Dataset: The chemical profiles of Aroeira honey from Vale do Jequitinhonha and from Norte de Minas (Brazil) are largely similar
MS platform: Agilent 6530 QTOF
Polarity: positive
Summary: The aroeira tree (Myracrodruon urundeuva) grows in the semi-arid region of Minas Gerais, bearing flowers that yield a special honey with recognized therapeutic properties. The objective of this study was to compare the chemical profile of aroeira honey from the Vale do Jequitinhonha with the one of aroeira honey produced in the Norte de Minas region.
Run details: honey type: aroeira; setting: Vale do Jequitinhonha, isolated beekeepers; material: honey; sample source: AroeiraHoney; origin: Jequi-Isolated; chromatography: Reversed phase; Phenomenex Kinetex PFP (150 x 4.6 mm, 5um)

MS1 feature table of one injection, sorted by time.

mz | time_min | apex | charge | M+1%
125.928 | 3.76 | 1.1e3 | - | -
104.009 | 3.77 | 1.8e3 | - | -
198.934 | 3.77 | 1.4e3 | - | -
255.269 | 3.77 | 9.7e2 | - | -
136.061 | 3.77 | 9.5e2 | - | -
121.030 | 3.79 | 2.6e3 | - | -
140.956 | 3.79 | 2.2e3 | - | -
124.965 | 3.79 | 1.0e3 | - | -
113.060 | 3.79 | 1.0e3 | - | -
140.985 | 3.79 | 9.4e2 | - | -
180.977 | 3.80 | 1.3e3 | - | -
132.005 | 3.80 | 1.0e3 | - | -
116.071 | 3.81 | 3.1e3 | - | -
122.056 | 3.81 | 1.3e3 | - | -
204.057 | 3.82 | 1.4e3 | - | -
141.959 | 3.82 | 9.9e2 | - | -
156.961 | 3.83 | 9.6e2 | - | -
167.033 | 3.85 | 1.6e3 | - | -
312.232 | 3.85 | 9.8e2 | - | -
340.127 | 3.85 | 9.7e2 | - | -
353.303 | 3.85 | 1.4e3 | - | -
279.160 | 3.86 | 1.9e3 | - | -
273.187 | 3.86 | 1.1e3 | - | -
150.113 | 3.86 | 1.1e3 | - | -
144.102 | 3.86 | 1.0e3 | - | -
140.958 | 3.87 | 2.2e3 | - | -
216.124 | 3.87 | 1.4e3 | - | -
226.071 | 3.87 | 1.2e3 | - | -
106.973 | 3.88 | 1.4e3 | - | -
111.045 | 3.88 | 1.1e3 | - | -
924.015 | 3.89 | 9.4e2 | - | -
137.964 | 3.90 | 1.2e3 | - | -
113.035 | 3.91 | 2.4e3 | - | -
170.997 | 3.91 | 1.5e3 | - | -
275.111 | 3.91 | 1.1e3 | - | -
162.076 | 3.91 | 9.6e2 | - | -
339.128 | 3.93 | 3.4e3 | - | -
297.242 | 3.93 | 1.5e3 | - | -
393.298 | 3.94 | 2.6e3 | - | -
218.934 | 3.94 | 1.1e3 | - | -
113.000 | 3.94 | 1.1e3 | - | -
200.094 | 3.94 | 1.1e3 | - | -
250.087 | 3.94 | 9.8e2 | - | -
441.300 | 3.95 | 1.3e3 | - | -
180.974 | 3.95 | 1.1e3 | - | -
113.061 | 3.95 | 9.8e2 | - | -
193.931 | 3.96 | 1.4e3 | - | -
127.074 | 3.97 | 1.2e3 | - | -
115.037 | 3.97 | 1.0e3 | - | -
250.089 | 3.98 | 1.1e3 | - | -
441.298 | 3.98 | 1.1e3 | 1 | 38
137.047 | 3.99 | 1.9e3 | - | -
338.341 | 4.00 | 1.1e3 | - | -
309.125 | 4.00 | 1.1e3 | - | -
142.949 | 4.01 | 1.3e3 | - | -
141.959 | 4.01 | 1.1e3 | - | -
144.983 | 4.01 | 9.6e2 | - | -
109.029 | 4.02 | 1.1e3 | - | -
419.316 | 4.03 | 1.1e3 | - | -
166.959 | 4.04 | 1.7e3 | - | -
112.956 | 4.04 | 1.4e3 | - | -
110.956 | 4.04 | 1.1e3 | - | -
134.894 | 4.05 | 2.2e3 | - | -
168.953 | 4.05 | 1.1e3 | - | -
392.288 | 4.06 | 1.1e3 | - | -
150.112 | 4.07 | 1.6e3 | - | -
353.302 | 4.08 | 1.2e3 | - | -
114.948 | 4.08 | 1.0e3 | - | -
102.128 | 4.09 | 1.8e3 | - | -
122.055 | 4.09 | 1.4e3 | - | -
382.148 | 4.10 | 2.0e3 | - | -
109.944 | 4.10 | 1.7e3 | - | -
125.928 | 4.10 | 1.1e3 | - | -
234.149 | 4.11 | 2.3e3 | - | -
218.932 | 4.11 | 1.4e3 | - | -
107.071 | 4.11 | 1.1e3 | - | -
219.048 | 4.12 | 1.0e3 | - | -
407.116 | 4.13 | 1.4e3 | - | -
122.097 | 4.15 | 2.4e3 | - | -
100.933 | 4.15 | 1.9e3 | - | -
204.057 | 4.15 | 9.8e2 | - | -
217.108 | 4.15 | 9.7e2 | - | -
174.992 | 4.15 | 9.5e2 | - | -
113.035 | 4.17 | 3.0e3 | - | -
110.071 | 4.17 | 1.9e3 | - | -
156.980 | 4.20 | 2.0e3 | - | -
254.954 | 4.20 | 1.0e3 | - | -
109.944 | 4.22 | 1.8e3 | - | -
329.175 | 4.22 | 1.2e3 | - | -
223.063 | 4.22 | 1.0e3 | - | -
276.144 | 4.22 | 1.0e3 | - | -
311.142 | 4.23 | 1.1e3 | - | -
275.110 | 4.23 | 9.7e2 | - | -
254.957 | 4.23 | 1.3e3 | - | -
113.964 | 4.25 | 2.4e3 | - | -
233.136 | 4.25 | 9.7e2 | - | -
250.086 | 4.26 | 1.1e3 | - | -
309.123 | 4.26 | 1.0e3 | - | -
102.944 | 4.27 | 1.6e3 | - | -
115.040 | 4.27 | 1.0e3 | - | -
126.947 | 4.27 | 1.0e3 | - | -
233.139 | 4.27 | 9.5e2 | - | -
111.044 | 4.28 | 1.1e3 | - | -
198.930 | 4.28 | 1.0e3 | - | -
311.138 | 4.28 | 1.0e3 | - | -
269.107 | 4.29 | 1.9e3 | - | -
234.907 | 4.30 | 1.3e3 | - | -
207.032 | 4.30 | 1.2e3 | - | -
168.952 | 4.30 | 1.1e3 | - | -
243.941 | 4.31 | 9.5e2 | - | -
279.160 | 4.34 | 1.9e3 | - | -
126.967 | 4.34 | 1.5e3 | - | -
106.973 | 4.34 | 1.2e3 | - | -
114.948 | 4.34 | 1.0e3 | - | -
116.931 | 4.36 | 1.4e3 | - | -
137.965 | 4.36 | 1.4e3 | - | -
152.981 | 4.37 | 1.7e3 | - | -
329.175 | 4.37 | 1.0e3 | - | -
350.087 | 4.37 | 9.5e2 | - | -
109.944 | 4.40 | 2.1e3 | - | -
125.928 | 4.40 | 1.2e3 | - | -
122.947 | 4.40 | 1.1e3 | - | -
121.030 | 4.41 | 2.7e3 | - | -
122.098 | 4.41 | 2.2e3 | - | -
105.034 | 4.41 | 1.1e3 | - | -
245.078 | 4.43 | 9.6e2 | - | -
316.994 | 4.44 | 1.4e3 | - | -
141.959 | 4.44 | 1.3e3 | - | -
123.057 | 4.44 | 1.0e3 | - | -
419.316 | 4.44 | 9.5e2 | - | -
122.968 | 4.46 | 1.7e3 | - | -
265.025 | 4.46 | 1.5e3 | - | -
179.071 | 4.46 | 1.1e3 | - | -
105.071 | 4.46 | 1.1e3 | - | -
126.988 | 4.46 | 1.1e3 | - | -
353.305 | 4.46 | 9.9e2 | - | -
309.125 | 4.47 | 1.3e3 | - | -
407.116 | 4.47 | 1.1e3 | - | -
126.056 | 4.47 | 9.5e2 | - | -
180.978 | 4.48 | 9.8e2 | - | -
198.932 | 4.48 | 9.8e2 | - | -
150.949 | 4.48 | 9.6e2 | - | -
120.954 | 4.49 | 3.0e3 | - | -
166.959 | 4.49 | 1.7e3 | - | -
122.054 | 4.49 | 1.4e3 | - | -
129.056 | 4.49 | 1.0e3 | - | -
140.957 | 4.50 | 2.7e3 | - | -
151.028 | 4.50 | 1.0e3 | - | -
154.975 | 4.50 | 1.0e3 | - | -
122.095 | 4.51 | 1.2e3 | - | -
127.075 | 4.51 | 1.0e3 | - | -
138.964 | 4.52 | 3.0e3 | - | -
188.880 | 4.52 | 1.1e3 | - | -
167.033 | 4.53 | 1.4e3 | - | -
441.803 | 4.53 | 1.2e3 | - | -
111.045 | 4.54 | 9.6e2 | - | -
175.920 | 4.55 | 2.0e3 | - | -
230.140 | 4.55 | 1.1e3 | - | -
273.184 | 4.55 | 1.0e3 | - | -
142.949 | 4.55 | 9.7e2 | - | -
137.964 | 4.57 | 1.2e3 | - | -
218.932 | 4.58 | 1.1e3 | - | -
174.991 | 4.58 | 1.0e3 | - | -
308.111 | 4.59 | 1.1e3 | - | -
204.057 | 4.59 | 9.8e2 | - | -
250.085 | 4.61 | 1.1e3 | - | -
203.081 | 4.61 | 9.6e2 | - | -
382.149 | 4.62 | 1.5e3 | - | -
152.982 | 4.62 | 1.4e3 | - | -
345.136 | 4.62 | 1.4e3 | - | -
244.942 | 4.63 | 2.0e3 | - | -
265.022 | 4.63 | 9.5e2 | - | -
122.948 | 4.64 | 9.9e2 | - | -
243.942 | 4.64 | 9.8e2 | - | -
175.087 | 4.65 | 9.9e2 | - | -
234.908 | 4.66 | 1.2e3 | - | -
144.102 | 4.66 | 9.6e2 | - | -
122.967 | 4.67 | 2.1e3 | - | -
102.944 | 4.67 | 1.5e3 | - | -
371.316 | 4.67 | 9.5e2 | - | -
122.097 | 4.68 | 4.0e3 | - | -
109.101 | 4.68 | 1.3e3 | - | -
125.929 | 4.68 | 1.2e3 | - | -
265.026 | 4.68 | 9.7e2 | - | -
109.944 | 4.69 | 1.9e3 | - | -
170.996 | 4.69 | 1.3e3 | - | -
297.240 | 4.70 | 1.7e3 | - | -
141.958 | 4.70 | 1.3e3 | - | -
303.147 | 4.70 | 1.1e3 | - | -
114.948 | 4.70 | 1.1e3 | - | -
271.263 | 4.70 | 1.0e3 | - | -
315.157 | 4.71 | 1.4e3 | - | -
255.268 | 4.71 | 9.9e2 | - | -
315.160 | 4.72 | 1.1e3 | - | -
161.060 | 4.73 | 2.4e3 | - | -
104.107 | 4.73 | 1.1e3 | - | -
216.125 | 4.74 | 1.0e3 | - | -
366.118 | 4.75 | 2.0e3 | - | -
134.942 | 4.75 | 1.3e3 | - | -
234.149 | 4.76 | 2.1e3 | - | -
234.906 | 4.76 | 1.1e3 | - | -
244.942 | 4.77 | 2.4e3 | - | -
309.122 | 4.77 | 1.3e3 | - | -
175.918 | 4.77 | 1.8e3 | - | -
273.183 | 4.77 | 1.1e3 | - | -
248.149 | 4.78 | 1.4e3 | - | -
161.064 | 4.79 | 1.4e3 | - | -
265.024 | 4.80 | 1.7e3 | - | -
168.950 | 4.80 | 9.7e2 | - | -
295.160 | 4.81 | 1.4e3 | - | -
280.119 | 4.82 | 1.9e3 | - | -
198.932 | 4.82 | 1.2e3 | - | -
236.149 | 4.82 | 1.1e3 | - | -
329.083 | 4.83 | 1.0e3 | - | -
125.929 | 4.84 | 1.3e3 | - | -
109.944 | 4.85 | 2.1e3 | - | -
138.092 | 4.87 | 1.1e3 | - | -
234.909 | 4.87 | 1.0e3 | - | -
300.148 | 4.88 | 2.2e3 | - | -
309.119 | 4.88 | 1.5e3 | - | -
328.129 | 4.88 | 1.8e3 | - | -
128.050 | 4.88 | 1.6e3 | - | -
207.033 | 4.88 | 1.0e3 | - | -
298.132 | 4.89 | 1.4e3 | - | -
259.070 | 4.89 | 1.1e3 | - | -
237.088 | 4.90 | 4.0e3 | - | -
308.113 | 4.90 | 3.6e3 | - | -
366.116 | 4.90 | 3.3e3 | - | -
219.078 | 4.90 | 1.6e3 | - | -
298.128 | 4.90 | 1.2e3 | - | -
109.064 | 4.90 | 1.1e3 | - | -
148.041 | 4.91 | 1.4e3 | - | -
279.159 | 4.92 | 1.7e3 | - | -
311.138 | 4.92 | 1.1e3 | - | -
123.081 | 4.92 | 1.1e3 | - | -
165.903 | 4.92 | 1.0e3 | - | -
132.102 | 4.94 | 2.9e3 | - | -
109.029 | 4.94 | 1.0e3 | - | -
329.173 | 4.97 | 1.8e3 | - | -
109.944 | 4.97 | 1.5e3 | - | -
119.083 | 4.97 | 1.4e3 | - | -
301.197 | 4.97 | 1.2e3 | - | -
311.114 | 4.97 | 1.2e3 | - | -
441.808 | 4.97 | 9.7e2 | - | -
122.097 | 4.98 | 2.1e3 | - | -
103.055 | 4.98 | 1.7e3 | - | -
280.116 | 4.98 | 1.6e3 | - | -
218.929 | 4.98 | 9.6e2 | - | -
309.123 | 4.99 | 1.4e3 | - | -
110.069 | 4.99 | 1.0e3 | - | -
108.081 | 4.99 | 9.6e2 | - | -
329.085 | 5.00 | 4.0e3 | - | -
120.053 | 5.00 | 3.1e3 | - | -
365.106 | 5.00 | 2.4e3 | - | -
204.061 | 5.00 | 1.5e3 | - | -
341.264 | 5.00 | 1.1e3 | - | -
282.134 | 5.01 | 3.2e3 | - | -
107.050 | 5.01 | 2.7e3 | - | -
114.066 | 5.01 | 1.5e3 | - | -
318.004 | 5.01 | 1.2e3 | - | -
190.063 | 5.01 | 1.1e3 | - | -
280.120 | 5.02 | 1.2e3 | - | -
226.045 | 5.02 | 1.2e3 | - | -
109.065 | 5.03 | 2.6e3 | - | -
118.066 | 5.03 | 2.5e3 | - | -
220.028 | 5.03 | 1.6e3 | - | -
161.065 | 5.03 | 1.3e3 | - | -
275.109 | 5.03 | 1.1e3 | - | -
122.025 | 5.03 | 9.8e2 | - | -
194.118 | 5.03 | 9.4e2 | - | -
150.113 | 5.04 | 1.7e3 | - | -
265.023 | 5.05 | 1.1e3 | - | -
419.314 | 5.06 | 1.1e3 | - | -
382.146 | 5.07 | 1.5e3 | - | -
329.171 | 5.07 | 1.5e3 | - | -
154.976 | 5.07 | 1.0e3 | - | -
126.949 | 5.07 | 9.5e2 | - | -
314.092 | 5.08 | 1.4e3 | - | -
158.997 | 5.08 | 9.5e2 | - | -
300.145 | 5.09 | 2.4e3 | - | -
144.103 | 5.09 | 1.4e3 | - | -
353.306 | 5.09 | 1.3e3 | - | -
207.031 | 5.09 | 1.1e3 | - | -
295.161 | 5.10 | 1.2e3 | - | -
188.881 | 5.10 | 1.1e3 | - | -
174.992 | 5.10 | 1.0e3 | - | -
113.964 | 5.10 | 2.0e3 | - | -
230.140 | 5.11 | 2.3e3 | 1 | 22
258.134 | 5.13 | 2.6e3 | - | -
265.026 | 5.13 | 1.2e3 | - | -
122.054 | 5.13 | 9.8e2 | - | -
223.064 | 5.14 | 1.0e3 | - | -
338.343 | 5.14 | 9.8e2 | - | -
229.155 | 5.15 | 3.9e3 | - | -
121.029 | 5.15 | 3.1e3 | - | -
122.097 | 5.15 | 2.5e3 | - | -
122.965 | 5.15 | 1.8e3 | - | -
109.946 | 5.15 | 1.5e3 | - | -
217.107 | 5.15 | 1.1e3 | - | -
125.928 | 5.15 | 1.1e3 | - | -
924.014 | 5.15 | 1.0e3 | - | -
329.173 | 5.16 | 1.7e3 | - | -
109.101 | 5.16 | 1.6e3 | - | -
445.794 | 5.16 | 1.6e3 | 1 | 46
248.150 | 5.16 | 1.5e3 | - | -
273.187 | 5.16 | 1.1e3 | - | -
313.178 | 5.16 | 1.0e3 | - | -
106.972 | 5.16 | 1.0e3 | - | -
105.035 | 5.16 | 9.5e2 | - | -
280.116 | 5.16 | 9.4e2 | - | -
111.044 | 5.17 | 1.5e3 | - | -
279.159 | 5.18 | 1.7e3 | - | -
295.160 | 5.18 | 1.3e3 | - | -
278.149 | 5.18 | 1.3e3 | - | -
311.139 | 5.18 | 1.1e3 | - | -
100.934 | 5.19 | 1.6e3 | - | -
234.908 | 5.19 | 1.1e3 | - | -
316.141 | 5.19 | 1.0e3 | - | -
140.956 | 5.20 | 1.9e3 | - | -
143.034 | 5.20 | 1.3e3 | - | -
137.964 | 5.20 | 1.1e3 | - | -
124.041 | 5.20 | 9.5e2 | - | -
102.943 | 5.20 | 1.1e3 | - | -
233.135 | 5.21 | 1.1e3 | - | -
488.174 | 5.21 | 9.6e2 | - | -
245.082 | 5.22 | 1.4e3 | - | -
441.805 | 5.23 | 1.3e3 | - | -
154.979 | 5.24 | 1.1e3 | - | -
189.066 | 5.25 | 1.9e3 | - | -
273.182 | 5.25 | 9.8e2 | - | -
110.956 | 5.25 | 9.5e2 | - | -
278.152 | 5.26 | 9.8e2 | - | -
506.187 | 5.26 | 2.6e3 | - | -
315.157 | 5.29 | 1.3e3 | - | -
441.798 | 5.29 | 1.1e3 | - | -
392.290 | 5.29 | 1.1e3 | - | -
125.024 | 5.29 | 1.0e3 | - | -
151.030 | 5.29 | 9.8e2 | - | -
150.092 | 5.30 | 2.9e3 | - | -
137.966 | 5.30 | 1.1e3 | - | -
152.904 | 5.31 | 3.1e3 | - | -
179.071 | 5.31 | 1.2e3 | - | -
203.079 | 5.31 | 1.1e3 | - | -
295.161 | 5.31 | 9.4e2 | - | -
241.156 | 5.32 | 2.2e3 | - | -
130.065 | 5.32 | 1.6e3 | - | -
154.975 | 5.32 | 1.4e3 | - | -
175.087 | 5.32 | 1.4e3 | - | -
194.117 | 5.32 | 1.4e3 | - | -
134.942 | 5.32 | 1.2e3 | - | -
136.061 | 5.32 | 9.9e2 | - | -
296.112 | 5.32 | 9.6e2 | - | -
116.932 | 5.33 | 1.5e3 | - | -
149.067 | 5.33 | 1.4e3 | - | -
316.999 | 5.33 | 1.2e3 | - | -
132.045 | 5.33 | 1.1e3 | - | -
142.948 | 5.33 | 1.0e3 | - | -
158.061 | 5.34 | 1.4e3 | - | -
180.976 | 5.34 | 9.6e2 | - | -
100.931 | 5.35 | 1.5e3 | - | -
141.958 | 5.35 | 1.2e3 | - | -
207.034 | 5.35 | 1.2e3 | - | -
104.106 | 5.35 | 9.6e2 | - | -
126.967 | 5.36 | 1.2e3 | - | -
112.999 | 5.36 | 1.0e3 | - | -
126.948 | 5.37 | 1.1e3 | - | -
133.064 | 5.37 | 1.0e3 | - | -
216.123 | 5.37 | 1.0e3 | - | -
152.056 | 5.37 | 9.7e2 | - | -
106.973 | 5.37 | 1.2e3 | - | -
365.107 | 5.38 | 1.5e3 | - | -
241.155 | 5.40 | 2.4e3 | - | -
109.943 | 5.40 | 1.9e3 | - | -
456.210 | 5.40 | 1.4e3 | - | -
125.928 | 5.40 | 1.0e3 | - | -
142.950 | 5.40 | 1.0e3 | - | -
233.136 | 5.40 | 9.9e2 | - | -
236.151 | 5.40 | 9.5e2 | - | -
122.096 | 5.41 | 3.2e3 | - | -
144.102 | 5.41 | 1.2e3 | - | -
353.307 | 5.42 | 1.2e3 | - | -
148.041 | 5.42 | 1.2e3 | - | -
105.034 | 5.42 | 1.1e3 | - | -
301.196 | 5.42 | 1.1e3 | - | -
303.150 | 5.42 | 9.8e2 | - | -
234.906 | 5.42 | 1.2e3 | - | -
303.145 | 5.42 | 9.5e2 | - | -
135.046 | 5.42 | 9.4e2 | - | -
178.097 | 5.43 | 1.7e3 | - | -
259.070 | 5.43 | 1.5e3 | - | -
129.056 | 5.43 | 1.0e3 | - | -
308.114 | 5.44 | 1.5e3 | - | -
161.062 | 5.44 | 1.5e3 | - | -
118.066 | 5.44 | 1.3e3 | - | -
282.137 | 5.44 | 1.1e3 | - | -
219.078 | 5.44 | 1.1e3 | - | -
109.102 | 5.44 | 9.8e2 | - | -
237.088 | 5.45 | 3.6e3 | - | -
182.997 | 5.45 | 1.5e3 | - | -
136.990 | 5.45 | 1.2e3 | - | -
